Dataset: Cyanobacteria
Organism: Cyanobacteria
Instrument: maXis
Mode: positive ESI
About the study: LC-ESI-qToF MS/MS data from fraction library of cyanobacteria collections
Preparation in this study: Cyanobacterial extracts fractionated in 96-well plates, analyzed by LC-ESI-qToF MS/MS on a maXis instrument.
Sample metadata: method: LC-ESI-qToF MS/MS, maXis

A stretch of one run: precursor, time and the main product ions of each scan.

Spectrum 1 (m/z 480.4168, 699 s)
144.0498 <11> 173.9551 <13> 199.0443 <11> 226.1131 <12> 228.0915 <42> 240.1388 <15> 256.1045 <100> 257.1045 <25> 284.1175 <29> 310.7869 <12> 324.6905 <11> 338.1480 <12> 354.1551 <16> 378.2424 <13> 382.1681 <11> 413.0121 <11> 414.9144 <12> 416.9390 <11> 424.1682 <11> 441.0255 <47> 442.0273 <16> 456.3759 <15> 474.1663 <14> 476.9927 <11> 477.0283 <12> 477.1283 <16> 478.0818 <12> 478.1352 <18>

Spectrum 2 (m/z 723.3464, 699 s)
119.0095 <19> 138.9897 <23> 158.8652 <26> 226.8097 <44> 311.7345 <18> 337.6909 <33> 364.7003 <18> 384.9421 <23> 401.0183 <33> 419.0223 <23> 420.0180 <22> 431.5051 <19> 442.0279 <21> 478.1731 <18> 480.9308 <20> 498.9297 <100> 499.9360 <51> 517.6108 <22> 584.5256 <19> 606.9972 <21> 610.9910 <94> 612.0007 <19> 612.9883 <20> 653.9951 <24> 685.0072 <64> 685.9985 <43> 721.0457 <25> 721.1035 <21>

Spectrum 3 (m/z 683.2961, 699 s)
150.0326 <37> 158.8700 <41> 175.0115 <31> 226.8110 <100> 243.7872 <57> 283.0784 <34> 295.0684 <31> 297.1155 <31> 303.8503 <30> 311.1010 <31> 311.7505 <34> 326.9492 <31> 331.9720 <38> 428.8321 <33> 429.8248 <30> 438.9382 <31> 448.0924 <33> 526.6067 <31> 612.9578 <43> 618.0704 <33> 663.0516 <48> 668.1298 <32> 668.2047 <38> 679.0637 <34> 681.0032 <39> 681.0544 <39> 681.5695 <31> 681.7253 <32>

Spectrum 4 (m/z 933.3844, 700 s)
226.8141 <13> 452.2384 <17> 472.9402 <20> 486.9141 <31> 502.9336 <100> 503.9347 <37> 519.9278 <17> 546.9393 <14> 548.9089 <17> 549.9170 <32> 573.9039 <28> 574.9100 <20> 575.9128 <19> 576.9251 <20> 577.9289 <24> 578.9365 <15> 604.9043 <19> 605.9043 <21> 606.8809 <27> 635.8998 <96> 636.9027 <28> 637.9026 <17> 664.8845 <24> 692.8650 <42> 693.8638 <48> 732.9047 <14> 852.9903 <13> 916.0007 <21>

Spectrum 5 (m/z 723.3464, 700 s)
107.9009 <12> 114.0280 <11> 130.0790 <10> 136.0289 <12> 226.8134 <17> 233.0373 <9> 243.7867 <14> 348.9785 <10> 362.6952 <12> 419.0164 <40> 420.0163 <11> 436.9367 <9> 481.9446 <9> 485.4975 <11> 498.9361 <100> 499.9377 <10> 515.5743 <12> 544.6141 <9> 590.4629 <9> 610.9911 <47> 611.1376 <9> 611.9878 <15> 657.0342 <12> 685.0084 <20> 686.0073 <13> 701.7664 <12> 718.5347 <9> 721.5467 <9>

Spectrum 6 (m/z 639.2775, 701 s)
193.0091 <67> 196.9872 <50> 210.9675 <45> 226.8102 <72> 227.0563 <72> 232.8369 <40> 252.9771 <58> 265.7979 <72> 283.0909 <100> 286.9717 <40> 296.1500 <47> 300.7807 <41> 311.1030 <79> 329.0253 <47> 354.9651 <48> 372.9958 <46> 431.6714 <49> 511.0745 <48> 568.9703 <72> 573.1236 <40> 574.5994 <48> 600.7802 <41> 612.4169 <50> 617.9433 <49> 635.0793 <72> 635.9969 <56> 636.0709 <81> 637.0722 <51>

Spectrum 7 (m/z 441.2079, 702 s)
129.9089 <63> 172.9734 <36> 182.9808 <28> 200.8261 <24> 254.8106 <30> 265.8131 <43> 266.9690 <30> 274.9444 <25> 284.0053 <34> 292.9525 <29> 292.9968 <28> 304.8699 <34> 308.8916 <26> 314.9694 <77> 370.9397 <64> 372.9333 <29> 372.9717 <37> 382.9812 <26> 395.1297 <26> 398.9828 <27> 419.9833 <34> 437.9774 <37> 438.2393 <100> 439.0732 <53> 439.2440 <34>

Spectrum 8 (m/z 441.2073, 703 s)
115.9825 <29> 133.0161 <37> 189.9082 <32> 220.9757 <35> 226.8191 <33> 274.9405 <32> 275.9376 <31> 277.0525 <37> 288.7263 <33> 288.9934 <38> 300.9826 <34> 308.9138 <32> 347.0784 <31> 348.9452 <29> 357.9513 <35> 370.9435 <100> 370.9818 <40> 371.9407 <60> 372.9308 <29> 374.9313 <35> 376.0165 <29> 396.0056 <41> 397.0316 <30> 399.0121 <31> 437.9799 <64> 438.2451 <64> 438.9858 <35> 439.2378 <57>

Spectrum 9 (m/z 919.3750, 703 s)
226.8177 <40> 284.9090 <20> 362.7061 <22> 436.9336 <34> 441.0353 <37> 472.9524 <21> 476.9906 <20> 502.9460 <26> 503.9366 <20> 514.9378 <40> 588.9302 <73> 589.9301 <40> 590.9087 <67> 592.9248 <21> 622.9128 <20> 673.9102 <32> 674.9149 <87> 675.9153 <78> 676.9068 <20> 702.4390 <21> 832.0470 <36> 833.0557 <41> 859.0168 <28> 901.0137 <28> 901.9973 <25> 914.6462 <22> 916.0195 <23> 917.0276 <100>

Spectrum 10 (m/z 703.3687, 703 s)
137.9716 <15> 150.0331 <14> 158.8710 <34> 226.8158 <100> 243.7992 <13> 294.7607 <27> 300.8032 <15> 307.0459 <14> 362.7120 <29> 363.7104 <13> 427.6888 <15> 430.6573 <63> 471.8195 <13> 498.6043 <40> 499.1269 <15> 534.9702 <14> 566.5511 <35> 567.5557 <14> 580.4967 <13> 634.5031 <17> 639.0781 <13> 670.5472 <14> 683.9926 <18> 699.1018 <13> 700.0854 <16> 700.9843 <23> 701.1210 <45> 701.1832 <29>

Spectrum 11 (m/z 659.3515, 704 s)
122.0227 <46> 136.0296 <27> 150.0370 <58> 153.0468 <28> 154.9676 <29> 158.8681 <42> 160.9102 <32> 177.0586 <29> 205.9736 <31> 220.9816 <30> 226.8152 <61> 243.7930 <29> 270.8263 <26> 282.1119 <26> 286.9711 <26> 368.7244 <26> 378.9676 <28> 385.6777 <29> 390.1527 <34> 423.0646 <30> 524.5149 <32> 629.1838 <34> 656.0490 <36> 656.1384 <49> 656.9836 <52> 657.0646 <55> 657.1107 <100> 657.3648 <28>

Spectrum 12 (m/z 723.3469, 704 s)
158.8669 <3> 226.8134 <10> 243.7926 <3> 265.7955 <3> 292.9766 <3> 357.0244 <5> 358.0192 <4> 401.0262 <4> 419.0201 <38> 420.0214 <10> 421.0280 <3> 480.9351 <6> 498.9384 <100> 499.9394 <20> 500.9418 <10> 501.9491 <3> 515.5757 <2> 539.9850 <2> 610.9948 <31> 611.9969 <20> 613.0038 <3> 640.9968 <2> 685.0130 <4> 686.0228 <5> 702.0684 <4> 705.0449 <3> 721.0322 <4> 721.1041 <3>

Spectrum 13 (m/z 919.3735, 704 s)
158.8653 <21> 226.8143 <20> 265.7972 <19> 459.9345 <22> 472.9560 <20> 500.9286 <30> 514.9278 <29> 530.9119 <29> 534.9064 <25> 535.9111 <36> 588.9191 <65> 590.8972 <55> 591.9002 <46> 592.9130 <25> 594.8942 <46> 674.9030 <59> 675.9083 <21> 676.8836 <59> 832.0407 <29> 833.0443 <22> 875.0387 <24> 876.0312 <19> 900.9935 <25> 901.9982 <28> 902.9882 <24> 916.0067 <21> 916.1524 <21> 917.0182 <100>

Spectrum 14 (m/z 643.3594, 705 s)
108.0174 <40> 124.9492 <31> 130.0813 <92> 145.0186 <33> 146.9488 <27> 225.9059 <29> 226.8131 <29> 230.8514 <38> 265.8459 <28> 275.0355 <28> 281.9608 <28> 360.9332 <35> 417.0047 <99> 418.0013 <63> 436.6736 <31> 470.8193 <29> 506.8287 <29> 535.1356 <40> 575.1434 <38> 608.0865 <33> 612.6082 <28> 632.5125 <31> 639.0649 <33> 640.0270 <100> 640.5441 <88> 641.0004 <46> 641.0137 <53> 641.0344 <55>

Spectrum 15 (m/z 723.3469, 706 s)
146.9382 <3> 357.1317 <3> 401.1386 <2> 419.1483 <26> 420.1510 <9> 499.0904 <100> 500.0917 <27> 501.0970 <7> 611.1808 <42> 612.1829 <14> 613.1839 <2>

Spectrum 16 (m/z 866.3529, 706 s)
223.9779 <10> 244.0562 <9> 304.1702 <18> 408.1674 <9> 436.2266 <10> 438.2375 <9> 464.2115 <18> 482.2090 <9> 500.1789 <13> 520.1829 <9> 532.1821 <8> 535.3049 <10> 536.3081 <9> 553.2627 <11> 633.2116 <25> 634.2073 <11> 635.2111 <11> 736.3075 <9> 780.2666 <15> 816.2349 <15> 817.2463 <16> 818.2359 <10> 819.2252 <12> 848.2569 <100> 849.2599 <58> 850.2579 <45> 851.2507 <32> 852.2650 <11>

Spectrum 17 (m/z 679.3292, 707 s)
230.9880 <9> 261.0369 <11> 270.0306 <10> 270.2367 <12> 274.0639 <11> 296.2187 <10> 351.2278 <10> 375.1354 <18> 396.2271 <15> 397.2281 <26> 398.2318 <30> 399.2309 <10> 426.2278 <9> 437.2139 <11> 438.3087 <11> 455.0776 <100> 456.0757 <17> 497.0714 <11> 567.1633 <45> 569.2762 <9> 611.2487 <11> 625.2250 <18> 626.2357 <12> 646.2535 <13> 657.2420 <15> 675.2507 <70> 676.2539 <18> 677.2769 <19>

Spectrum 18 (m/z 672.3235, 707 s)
294.2764 <22> 295.2820 <7> 296.2944 <39> 297.2942 <8> 306.3094 <9> 322.3107 <8> 350.3042 <75> 351.3054 <13> 352.3174 <14> 359.1590 <11> 364.3216 <25> 396.3464 <100> 397.3473 <40> 408.3446 <11> 410.3606 <13> 436.3286 <7> 498.4011 <7> 535.4691 <75> 536.4679 <21> 548.3957 <7> 622.4225 <29> 623.4229 <13> 624.4161 <12> 625.4244 <7> 654.4470 <46> 655.4496 <15> 656.4451 <17> 669.4083 <8>

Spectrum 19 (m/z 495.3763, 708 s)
93.0697 <20> 111.1166 <20> 121.1026 <21> 123.1147 <39> 129.9981 <27> 135.1185 <25> 137.1354 <24> 163.1464 <38> 181.1925 <24> 226.9521 <31> 317.3253 <23> 324.7334 <24> 335.3272 <26> 345.3460 <21> 363.3489 <27> 403.3839 <20> 427.4278 <90> 428.4343 <39> 435.4271 <30> 445.4383 <46> 456.3311 <23> 459.4442 <49> 460.4649 <23> 463.4424 <53> 477.4632 <100> 478.4655 <31> 489.0657 <21> 493.4469 <31>

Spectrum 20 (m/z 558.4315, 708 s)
121.1014 <15> 135.1152 <12> 177.1591 <13> 219.2101 <12> 303.3021 <10> 345.3501 <10> 363.3589 <9> 401.4152 <27> 407.3890 <11> 421.4041 <12> 427.4299 <36> 428.4361 <18> 429.4323 <12> 445.4345 <13> 451.4710 <11> 453.4306 <14> 459.4535 <46> 460.4629 <20> 477.4648 <100> 478.4657 <44> 479.4606 <13> 493.4500 <11> 495.4757 <82> 496.4823 <34> 497.4848 <12> 513.4855 <68> 514.4848 <21> 556.4003 <9>

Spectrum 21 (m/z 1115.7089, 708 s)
535.4692 <100> 536.4714 <27> 537.4724 <6> 603.4559 <16> 604.4590 <8>

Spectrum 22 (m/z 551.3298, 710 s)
89.0036 <53> 111.9842 <83> 123.0445 <53> 173.0240 <49> 185.9754 <55> 188.9525 <48> 216.9423 <47> 252.1057 <53> 255.1663 <75> 282.1424 <61> 286.1277 <51> 287.0909 <53> 359.0521 <47> 360.0479 <70> 424.9490 <61> 464.2183 <48> 480.9558 <47> 481.9585 <47> 482.9591 <47> 485.4281 <56> 547.5201 <55> 547.9159 <57> 547.9556 <65> 548.1767 <48> 548.5121 <45> 548.9822 <100> 549.0620 <48> 549.1089 <91>

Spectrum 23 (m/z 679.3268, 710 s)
120.8892 <4> 146.8870 <7> 168.9761 <3> 203.9569 <3> 267.0826 <4> 282.1004 <4> 291.0511 <4> 292.0469 <4> 312.1124 <4> 349.0465 <3> 362.2558 <3> 370.8330 <4> 375.0153 <31> 376.0172 <4> 397.0201 <3> 454.9294 <100> 455.9344 <23> 457.9176 <4> 494.9595 <5> 535.1353 <10> 547.1162 <4> 566.9866 <29> 567.9910 <9> 568.6301 <4> 570.0115 <4> 676.3046 <3> 677.0593 <11> 677.1223 <3>

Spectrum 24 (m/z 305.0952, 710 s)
131.8972 <61> 164.0321 <65> 285.9594 <82> 302.9213 <77> 302.9589 <82> 303.1244 <100>

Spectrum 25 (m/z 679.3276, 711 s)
146.8867 <6> 266.9621 <2> 375.0151 <44> 376.0191 <13> 377.0209 <5> 436.9348 <3> 437.9301 <2> 454.9314 <100> 455.9341 <29> 456.9397 <5> 535.1253 <4> 566.9828 <33> 567.0799 <2> 567.9891 <9> 568.0370 <2> 612.9522 <2> 620.3936 <2> 663.0348 <6> 669.9557 <2> 676.3508 <2> 676.9604 <2> 677.0012 <4> 677.0485 <2>

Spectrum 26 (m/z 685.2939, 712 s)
133.0032 <8> 136.0209 <6> 174.9237 <6> 211.8708 <8> 227.0582 <5> 261.9413 <6> 288.9916 <6> 312.8894 <5> 344.9810 <5> 445.9406 <7> 454.9677 <6> 456.9362 <8> 494.9814 <5> 520.2545 <5> 527.9147 <7> 535.1337 <14> 570.0112 <7> 582.0383 <7> 612.9438 <6> 660.5248 <6> 664.0369 <6> 667.1677 <6> 681.0422 <16> 682.0389 <7> 683.0041 <100> 683.2037 <7> 683.4626 <5> 683.6343 <8>

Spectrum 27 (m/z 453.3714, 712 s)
97.0412 <88> 123.0368 <76> 125.0542 <66> 128.0597 <81> 153.9937 <61> 177.8776 <76> 195.9845 <76> 214.1209 <95> 234.0813 <76> 239.1212 <76> 244.8991 <63> 258.1174 <66> 274.9621 <100> 320.3550 <71> 331.1334 <66> 385.9398 <59> 386.9919 <61> 401.1571 <71> 402.1618 <75> 417.1723 <63> 450.0136 <59> 450.9499 <63>

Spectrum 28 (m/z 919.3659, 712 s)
226.8070 <16> 256.9364 <40> 257.9544 <15> 260.9656 <12> 326.9977 <13> 360.0999 <16> 403.9883 <17> 458.9481 <13> 475.9544 <13> 502.9300 <14> 530.9006 <19> 531.9058 <19> 535.1352 <28> 535.8719 <11> 536.1228 <13> 559.8828 <26> 590.8873 <100> 591.8898 <42> 592.8889 <14> 676.8671 <36> 677.8743 <27> 900.9712 <15> 901.9950 <16> 904.0104 <14> 905.0128 <12> 915.8351 <16> 916.9357 <13> 917.0134 <13>

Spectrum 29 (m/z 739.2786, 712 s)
120.9875 <11> 129.9056 <10> 137.0300 <10> 158.8637 <48> 197.8605 <10> 212.9552 <11> 216.9774 <9> 221.8365 <10> 226.8068 <43> 265.7963 <22> 272.0898 <9> 362.7140 <10> 396.1048 <11> 414.9364 <9> 432.9833 <12> 440.9344 <12> 463.0358 <10> 466.5699 <9> 522.2484 <9> 535.1304 <100> 536.1335 <62> 537.1345 <29> 673.1675 <10> 722.4003 <13> 735.0131 <10> 735.5221 <11> 736.5422 <9> 737.0305 <21>

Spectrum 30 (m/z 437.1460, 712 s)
115.9962 <19> 123.0267 <27> 192.8832 <20> 207.0797 <23> 239.0043 <18> 242.1393 <18> 252.7156 <23> 300.7769 <23> 370.9056 <19> 370.9373 <18> 417.0910 <18> 434.0134 <100> 434.0852 <23> 434.9491 <22> 435.0283 <92> 435.0971 <21>

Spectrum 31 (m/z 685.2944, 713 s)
454.9322 <14> 455.9364 <19> 456.9292 <18> 495.9572 <17> 503.0170 <10> 535.1375 <20> 551.0692 <12> 664.0553 <13> 681.0484 <48> 682.0573 <23> 682.8193 <11> 683.0027 <100>

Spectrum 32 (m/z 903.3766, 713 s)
226.8094 <12> 458.9253 <6> 459.9370 <33> 460.9420 <13> 486.9076 <6> 491.9417 <34> 492.9476 <13> 504.9037 <16> 505.9109 <10> 514.9192 <6> 518.9134 <36> 519.9208 <100> 520.9216 <26> 535.1322 <6> 545.9191 <8> 546.9236 <11> 547.9316 <16> 574.9014 <16> 592.9022 <13> 605.9041 <60> 606.9048 <23> 607.9058 <8> 634.8892 <15> 702.9068 <10> 703.9107 <6> 884.9916 <7> 886.0043 <20> 887.0016 <8>

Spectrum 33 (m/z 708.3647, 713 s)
97.1257 <3> 317.0067 <3> 340.0444 <4> 362.9452 <6> 382.9032 <4> 437.9285 <3> 438.9278 <23> 438.9991 <3> 439.9280 <10> 440.9355 <4> 470.1487 <3> 494.9564 <100> 495.9589 <28> 496.9571 <4> 497.9672 <3> 535.1326 <6> 544.6201 <3> 550.9833 <46> 551.9813 <20> 571.1481 <3> 607.0078 <22> 608.0099 <10> 609.0215 <4> 663.0370 <68> 664.0402 <21> 665.0416 <8> 704.0803 <3> 705.0726 <6>

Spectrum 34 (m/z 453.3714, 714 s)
93.0079 <73> 207.0858 <96> 209.9787 <85> 226.8192 <94> 227.1126 <88> 228.1240 <67> 242.1352 <63> 312.9041 <73> 346.3206 <79> 366.9112 <88> 384.9286 <79> 384.9797 <81> 413.0025 <69> 419.9489 <100> 449.9625 <83>

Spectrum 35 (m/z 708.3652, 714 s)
362.9437 <4> 381.7644 <2> 382.9037 <8> 431.7828 <2> 432.7755 <2> 438.9301 <32> 439.9333 <5> 440.9306 <3> 492.6597 <3> 493.1677 <3> 494.9586 <100> 495.9612 <33> 496.9646 <4> 497.9581 <2> 550.9832 <49> 551.9178 <2> 551.9868 <18> 552.9870 <4> 607.0122 <17> 608.0138 <5> 640.0153 <2> 641.0571 <2> 663.0402 <65> 664.0425 <35> 665.0466 <10> 666.0498 <4> 706.0861 <3>

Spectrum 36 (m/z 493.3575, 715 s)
135.0307 <42> 194.0053 <38> 227.0629 <34> 240.1198 <46> 241.1237 <53> 242.0946 <64> 242.1342 <90> 243.1407 <48> 247.0632 <42> 254.1332 <33> 270.1526 <42> 284.1190 <51> 326.1230 <36> 356.9250 <39> 366.9497 <42> 427.0461 <34> 427.9428 <39> 432.1549 <42> 448.9084 <34> 455.0178 <65> 457.7165 <34> 477.1740 <34> 478.9008 <43> 490.1196 <54> 490.2250 <38> 490.5116 <42> 490.9874 <100> 491.2287 <77>

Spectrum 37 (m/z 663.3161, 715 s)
150.0352 <20> 208.9836 <11> 252.7162 <13> 278.9437 <11> 284.9631 <12> 306.9231 <13> 309.0923 <12> 324.8596 <10> 362.7039 <15> 362.9441 <13> 382.9019 <38> 414.6762 <12> 438.9302 <100> 439.1725 <11> 439.9359 <19> 494.9590 <97> 495.9616 <39> 496.5975 <11> 550.9871 <32> 551.9932 <22> 590.1919 <12> 592.4317 <10> 607.0160 <40> 608.0203 <37> 659.0809 <68> 660.0770 <71> 661.0283 <25> 661.0750 <26>

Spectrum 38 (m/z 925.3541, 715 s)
226.8102 <62> 256.9445 <51> 258.9561 <39> 260.9657 <97> 483.9073 <35> 526.8743 <55> 527.8792 <42> 535.1389 <67> 538.9025 <35> 540.8804 <54> 541.8922 <100> 542.8926 <44> 550.8925 <74> 551.8940 <34> 555.8985 <53> 569.9005 <37> 596.8744 <49> 626.8710 <100> 627.8734 <46> 628.8685 <50> 656.8569 <47> 685.0120 <77> 892.9643 <45> 906.9677 <41> 920.9790 <38> 921.4278 <39> 922.0204 <82> 923.0279 <50>

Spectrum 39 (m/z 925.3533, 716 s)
226.8094 <17> 258.9324 <18> 258.9536 <18> 260.9687 <52> 526.8781 <53> 527.8859 <30> 536.8957 <28> 537.8988 <17> 538.9057 <26> 540.8900 <34> 541.8918 <100> 542.8969 <32> 550.9006 <29> 554.8947 <25> 555.8953 <38> 568.9001 <16> 591.8922 <17> 596.8782 <77> 597.8668 <20> 626.8621 <22> 627.8784 <28> 656.8625 <44> 685.0128 <29> 787.3397 <17> 906.9673 <41> 907.9753 <26> 909.9551 <18> 922.0254 <21>

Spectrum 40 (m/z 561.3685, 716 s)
134.9247 <29> 224.9072 <29> 263.1140 <31> 427.1600 <38> 428.1606 <31> 429.1753 <31> 434.1935 <35> 445.1626 <53> 459.1698 <92> 460.1758 <64> 469.0186 <30> 477.1645 <47> 478.1816 <41> 479.1832 <42> 490.9360 <29> 492.1548 <29> 493.1546 <64> 495.1628 <57> 497.1841 <44> 513.1627 <73> 514.1649 <40> 515.1854 <38> 521.4447 <29> 558.1398 <50> 558.1951 <37> 559.0469 <40> 559.1281 <39> 559.1672 <100>

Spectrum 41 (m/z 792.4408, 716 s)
125.0300 <6> 130.0790 <100> 130.1035 <6> 131.0812 <32> 132.0875 <5> 136.0281 <23> 158.8675 <7> 165.0621 <7> 165.9989 <5> 170.9853 <6> 226.8147 <10> 231.0468 <6> 301.0354 <6> 315.0287 <5> 320.6645 <6> 347.0457 <6> 362.6967 <6> 376.0125 <6> 378.6814 <6> 393.6617 <5> 462.9849 <6> 535.1388 <5> 596.0413 <5> 602.1328 <5> 712.0344 <5> 724.0286 <6> 728.0490 <5> 788.1255 <5>

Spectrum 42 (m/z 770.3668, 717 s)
107.0082 <9> 108.0146 <100> 109.0149 <9> 174.9649 <9> 192.9542 <10> 208.9583 <10> 226.8094 <54> 293.0195 <9> 295.9623 <10> 301.0191 <12> 372.9582 <10> 401.9545 <9> 436.6715 <12> 498.5910 <37> 499.6002 <10> 500.5967 <9> 535.1374 <14> 550.3873 <10> 553.6265 <9> 556.0351 <10> 566.5396 <19> 667.9300 <9> 683.2303 <9> 709.0594 <9> 726.9276 <10> 733.5292 <10> 736.4686 <12> 766.9518 <13>

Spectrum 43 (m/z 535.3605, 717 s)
535.1603 <1> 535.3045 <100>

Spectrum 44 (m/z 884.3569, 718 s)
116.0369 <7> 217.0364 <48> 218.0401 <18> 226.8828 <13> 276.0704 <15> 308.2198 <5> 322.1734 <100> 323.1778 <20> 336.1857 <6> 366.1797 <5> 371.0427 <5> 422.1940 <15> 464.2088 <5> 482.2114 <8> 483.2119 <7> 518.1766 <25> 519.1734 <5> 520.1789 <8> 535.3009 <9> 566.0662 <6> 834.2375 <10> 835.2536 <6> 837.2162 <9> 866.2535 <57> 867.2647 <25> 868.2585 <20> 869.2637 <9> 870.2606 <5>

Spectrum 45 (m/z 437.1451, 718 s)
184.8306 <36> 198.1138 <18> 233.9070 <14> 234.9114 <16> 253.7934 <17> 282.0629 <19> 294.8427 <15> 320.7596 <16> 371.0610 <17> 372.0454 <19> 374.1504 <11> 396.3098 <19> 434.1567 <100> 435.0840 <17> 435.1526 <52> 435.2063 <19>

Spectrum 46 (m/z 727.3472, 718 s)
685.2219 <100> 686.2232 <43> 687.2269 <13> 688.2352 <3>

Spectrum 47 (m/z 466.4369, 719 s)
109.0666 <29> 113.1315 <27> 156.0831 <32> 167.1445 <29> 172.1104 <28> 226.9490 <41> 227.1263 <27> 241.8859 <29> 242.2831 <25> 243.2880 <49> 265.9679 <31> 272.3036 <27> 290.1352 <35> 291.1802 <27> 333.1844 <35> 368.2157 <35> 427.2805 <36> 433.4420 <32> 447.4283 <29> 450.4641 <33> 462.4536 <30> 463.1642 <27> 463.2539 <32> 463.2933 <100> 463.7881 <42> 464.2980 <25> 464.5203 <28>

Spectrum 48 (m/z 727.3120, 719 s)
499.2467 <2> 685.4349 <100> 685.5408 <2> 686.4358 <36> 687.4432 <10> 688.4384 <3> 723.4911 <2> 724.5040 <2>

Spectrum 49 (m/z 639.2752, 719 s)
130.1588 <55> 131.1652 <33> 158.9684 <100> 162.0563 <31> 226.9514 <68> 227.9594 <39> 232.9778 <29> 259.0414 <35> 265.9539 <29> 283.2628 <46> 284.2672 <31> 311.2895 <53> 311.3246 <38> 322.2260 <36> 362.9231 <64> 369.9016 <29> 413.3099 <36> 431.9105 <30> 487.4099 <31> 501.9893 <30> 513.2475 <58> 553.2994 <46> 564.4774 <29> 569.3116 <41> 575.3660 <30> 606.3921 <39> 636.3248 <32> 637.4008 <35>

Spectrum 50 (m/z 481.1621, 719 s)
111.1149 <40> 167.0339 <41> 210.1190 <43> 254.2800 <39> 258.2766 <36> 259.2977 <55> 316.1890 <40> 329.1267 <32> 339.2452 <36> 395.1266 <45> 415.2703 <44> 417.1744 <41> 427.3032 <47> 435.2420 <46> 440.2884 <43> 441.2954 <98> 442.3167 <52> 460.2224 <39> 461.4442 <48> 478.4319 <48> 478.5356 <100> 478.7889 <43> 479.2413 <37> 479.3029 <43>

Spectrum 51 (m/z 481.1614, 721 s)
107.9680 <27> 130.1576 <25> 133.1075 <30> 226.9463 <29> 228.0960 <32> 228.2252 <25> 267.1010 <25> 277.1028 <30> 280.0923 <25> 306.1082 <26> 311.2126 <33> 393.2233 <27> 411.3176 <28> 411.4434 <25> 441.1035 <28> 441.2975 <100> 442.3027 <22> 447.2646 <29> 460.3211 <26> 462.4735 <21> 463.2676 <27> 465.5018 <32> 478.4804 <25> 478.5276 <37> 479.1989 <30> 479.2462 <35> 479.3846 <24> 479.5427 <19>
